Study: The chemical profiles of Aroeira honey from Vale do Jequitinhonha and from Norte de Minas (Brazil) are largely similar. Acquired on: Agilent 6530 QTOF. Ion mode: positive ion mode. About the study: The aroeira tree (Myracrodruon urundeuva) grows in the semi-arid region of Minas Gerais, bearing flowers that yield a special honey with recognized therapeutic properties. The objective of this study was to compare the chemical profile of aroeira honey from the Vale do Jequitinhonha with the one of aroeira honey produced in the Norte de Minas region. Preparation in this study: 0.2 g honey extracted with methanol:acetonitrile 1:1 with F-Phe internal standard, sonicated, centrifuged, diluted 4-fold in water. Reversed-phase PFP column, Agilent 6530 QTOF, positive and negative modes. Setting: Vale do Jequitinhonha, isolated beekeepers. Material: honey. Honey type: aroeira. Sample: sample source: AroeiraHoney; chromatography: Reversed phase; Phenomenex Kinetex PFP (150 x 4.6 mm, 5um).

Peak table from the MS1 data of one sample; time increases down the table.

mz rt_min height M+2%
141.000 1.97 1.2e3 -
341.266 1.97 1.0e3 -
234.149 1.98 1.8e3 -
154.978 1.98 9.3e2 -
271.263 1.98 9.1e2 -
311.139 1.99 8.7e2 -
135.081 1.99 8.6e2 -
329.173 2.00 1.6e3 -
156.962 2.00 9.9e2 -
121.100 2.00 9.3e2 -
152.979 2.01 1.5e3 -
124.963 2.01 9.3e2 -
220.926 2.01 8.8e2 -
114.065 2.02 1.2e3 -
943.995 2.02 8.7e2 -
140.957 2.02 2.7e3 -
110.069 2.02 1.3e3 -
382.153 2.02 1.0e3 -
244.941 2.03 1.8e3 -
113.000 2.03 1.1e3 -
158.002 2.04 3.1e3 -
193.931 2.04 1.8e3 -
129.055 2.04 1.3e3 -
141.960 2.04 1.3e3 -
130.009 2.04 1.3e3 -
527.393 2.04 1.2e3 -
181.982 2.04 9.7e2 -
122.967 2.05 1.9e3 -
102.128 2.06 9.7e2 -
168.951 2.07 1.1e3 -
112.955 2.08 1.4e3 -
233.138 2.08 8.7e2 -
134.969 2.08 8.6e2 -
104.941 2.08 1.9e3 -
129.004 2.08 1.7e3 -
103.944 2.08 1.5e3 -
164.901 2.08 1.4e3 -
194.930 2.08 1.3e3 -
224.909 2.08 1.1e3 -
242.104 2.08 1.1e3 -
155.021 2.08 1.1e3 -
148.951 2.08 9.9e2 -
143.055 2.09 3.0e3 -
393.298 2.09 2.6e3 -
199.941 2.09 2.2e3 -
249.045 2.09 2.1e3 -
100.956 2.09 2.0e3 -
110.960 2.09 1.9e3 -
102.974 2.09 1.7e3 -
204.886 2.09 1.6e3 -
140.915 2.09 1.5e3 -
236.933 2.09 1.5e3 -
139.974 2.09 1.3e3 -
213.961 2.09 1.3e3 -
147.959 2.09 1.2e3 -
235.938 2.09 1.1e3 -
130.949 2.09 1.1e3 -
103.974 2.09 1.1e3 -
114.969 2.09 1.0e3 -
118.965 2.09 9.2e2 -
143.970 2.10 2.9e3 -
122.096 2.10 2.7e3 -
156.959 2.10 1.9e3 -
145.011 2.10 1.6e3 -
223.990 2.10 1.5e3 -
200.937 2.10 1.5e3 -
154.967 2.10 1.4e3 -
206.884 2.10 1.3e3 -
176.964 2.10 1.2e3 -
441.299 2.10 1.2e3 -
315.158 2.10 1.2e3 -
215.959 2.10 1.1e3 -
143.000 2.10 1.1e3 -
286.915 2.10 1.0e3 -
203.933 2.10 9.1e2 -
124.941 2.10 8.8e2 -
232.943 2.10 8.7e2 -
122.950 2.11 2.0e3 -
129.021 2.11 1.8e3 -
116.994 2.11 1.8e3 -
192.934 2.11 1.6e3 -
179.903 2.11 1.3e3 -
166.897 2.11 1.2e3 -
167.029 2.11 9.5e2 -
163.977 2.11 8.7e2 -
118.991 2.11 8.4e2 -
154.907 2.12 1.3e3 -
243.940 2.12 9.4e2 -
100.981 2.12 8.9e2 -
172.873 2.13 2.0e3 -
218.932 2.13 1.4e3 -
120.908 2.13 9.8e2 -
151.030 2.13 9.5e2 -
220.925 2.13 8.7e2 -
141.004 2.13 1.4e3 -
113.963 2.13 1.3e3 -
135.079 2.13 1.1e3 -
101.059 2.13 9.3e2 -
303.144 2.13 9.1e2 -
180.976 2.13 8.9e2 -
